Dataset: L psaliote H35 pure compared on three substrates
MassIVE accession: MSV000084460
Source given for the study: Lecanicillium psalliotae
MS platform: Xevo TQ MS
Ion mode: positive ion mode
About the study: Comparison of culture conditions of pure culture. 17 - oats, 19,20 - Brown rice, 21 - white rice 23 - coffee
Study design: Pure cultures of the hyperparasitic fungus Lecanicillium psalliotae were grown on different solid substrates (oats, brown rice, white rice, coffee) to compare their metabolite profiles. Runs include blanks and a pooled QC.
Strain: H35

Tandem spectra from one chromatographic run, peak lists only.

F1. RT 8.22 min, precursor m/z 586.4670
139.0791 0.041
159.9321 0.036
177.1505 0.078
199.1481 0.038
277.2151 0.051
304.2396 0.120
324.2018 0.078
335.1776 0.044
418.2548 0.116
420.2532 0.042
474.2859 0.165
474.3165 1.000
475.3106 0.097
475.3293 0.062
476.3204 0.050
525.1874 0.044
530.3567 0.289
530.3775 0.816
531.3760 0.243
532.3873 0.060
565.7751 0.062
569.5250 0.048

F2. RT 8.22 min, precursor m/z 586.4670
147.1111 0.050
175.1539 0.028
221.0445 0.052
241.1918 0.041
268.1446 0.027
309.0925 0.056
383.3325 0.035
418.2555 0.105
418.2824 0.087
474.2865 0.113
474.3141 1.000
475.3051 0.262
475.3299 0.157
476.3207 0.065
491.4227 0.033
501.0460 0.028
530.3819 0.883
531.3785 0.396
531.4030 0.084
532.3112 0.041
532.3784 0.028
578.7778 0.028

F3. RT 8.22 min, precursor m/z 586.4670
111.0797 0.023
160.1196 0.049
201.1583 0.037
205.1920 0.024
241.1970 0.024
243.1457 0.039
245.1849 0.066
277.2247 0.041
309.1081 0.043
418.2347 0.090
418.2556 0.103
474.3182 1.000
475.3183 0.443
476.3180 0.039
520.1102 0.084
529.3766 0.067
530.3643 0.562
530.3906 0.377
531.3515 0.042
531.3795 0.130
532.3822 0.031
544.5569 0.067

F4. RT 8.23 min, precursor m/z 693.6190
123.1235 0.459
124.9113 0.365
154.8297 0.446
194.8885 0.459
203.9894 0.716
264.2531 0.392
271.1573 1.000
282.2694 0.487
307.9529 0.487
311.0058 0.365
313.3101 0.487
316.2770 0.365
357.0714 0.446
379.2924 0.500
478.5135 0.554
520.1331 0.459
553.8479 0.419
655.7882 0.635
667.9059 0.797
686.6257 0.405
689.0998 0.473

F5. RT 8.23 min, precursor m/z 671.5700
133.0847 0.235
168.1418 1.000
184.0699 0.518
244.2227 0.376
245.2290 0.235
262.2146 0.447
285.2423 0.388
333.2437 0.576
336.1613 0.224
339.2408 0.271
365.2421 0.224
389.2609 0.200
389.2912 0.223
412.9789 0.459
414.1623 0.282
433.2294 0.235
469.4001 0.212
499.0858 0.212
530.3889 0.388
641.5007 0.235
642.5134 0.459
654.4785 0.282

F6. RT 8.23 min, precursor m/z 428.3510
110.1079 0.197
133.0855 0.142
149.0979 0.146
164.0831 0.119
165.0968 1.000
189.0960 0.128
191.1036 0.233
192.1100 0.096
203.1034 0.169
205.1104 0.312
205.1259 0.086
219.1900 0.068
220.2117 0.072
221.1438 0.233
243.1033 0.137
303.2286 0.110
358.1847 0.069
369.3550 0.069
400.3247 0.069
401.3508 0.069
402.3557 0.096
411.3915 0.073

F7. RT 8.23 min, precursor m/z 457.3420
121.0321 0.070
165.0868 0.073
184.0724 0.086
217.1177 0.076
223.0881 0.080
251.0494 0.312
251.2346 0.080
285.0829 0.067
307.1118 0.850
337.1817 0.162
363.1719 1.000
364.1737 0.327
385.2031 0.089
386.1500 0.064
411.1730 0.232
411.2132 0.105
416.3139 0.061
417.2394 0.061
419.2607 0.080
428.3554 0.265
428.3708 0.305
429.3626 0.199

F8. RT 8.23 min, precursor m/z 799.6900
135.1106 0.093
135.1193 0.142
184.0733 1.000
262.2581 0.100
337.2746 0.181
339.2833 0.463
340.2903 0.255
385.0721 0.274
434.3497 0.116
450.3080 0.116
477.3534 0.093
501.3380 0.154
524.4813 0.093
541.3937 0.112
543.3408 0.124
603.5455 0.551
604.5422 0.147
613.4824 0.135
639.4903 0.147
666.2386 0.181
756.5606 0.185
783.6286 0.097

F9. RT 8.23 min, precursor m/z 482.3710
97.1002 0.145
109.1023 0.114
134.0894 0.043
222.1903 0.080
283.1839 0.051
284.1664 0.040
315.1123 0.051
393.1453 0.094
397.9611 0.043
407.3096 0.040
411.3134 0.037
451.3630 0.239
463.3521 0.045
482.3782 1.000

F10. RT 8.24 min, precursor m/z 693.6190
73.0659 0.189
189.1672 0.207
189.2411 0.261
223.1095 0.342
261.2266 0.396
281.2681 0.306
300.1904 0.351
311.3056 0.207
337.1825 0.629
370.3445 0.369
379.2838 0.432
381.1865 0.180
381.2956 1.000
397.2917 0.270
437.3251 0.488
533.8776 0.297
580.4150 0.270
651.4717 0.180
653.4142 0.180
664.4759 0.306
676.6138 0.351
693.6265 0.213

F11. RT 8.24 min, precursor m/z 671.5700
95.0866 0.197
134.1052 0.606
135.1209 0.470
195.0480 0.210
221.1357 0.242
244.2104 0.409
287.1328 0.454
291.2460 0.470
301.2166 0.500
332.1314 0.288
333.1494 0.242
339.2886 0.273
373.1121 0.242
390.2758 0.212
445.3520 0.212
456.3567 0.364
501.4668 0.242
600.2484 0.273
631.9224 1.000
633.4308 0.379
637.5853 0.258
641.4916 0.894

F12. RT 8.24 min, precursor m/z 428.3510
93.0692 0.268
107.0897 0.213
121.0732 0.426
123.0454 0.259
136.0906 0.202
138.1045 0.231
142.0846 0.204
149.0951 0.537
161.0984 0.287
163.1107 0.676
164.0832 0.305
164.1171 0.185
165.0888 1.000
177.0875 0.407
178.1008 0.305
188.0798 0.315
203.1090 0.824
204.1032 0.204
205.1175 0.898
346.2930 0.305
411.3557 0.231
412.1641 0.241
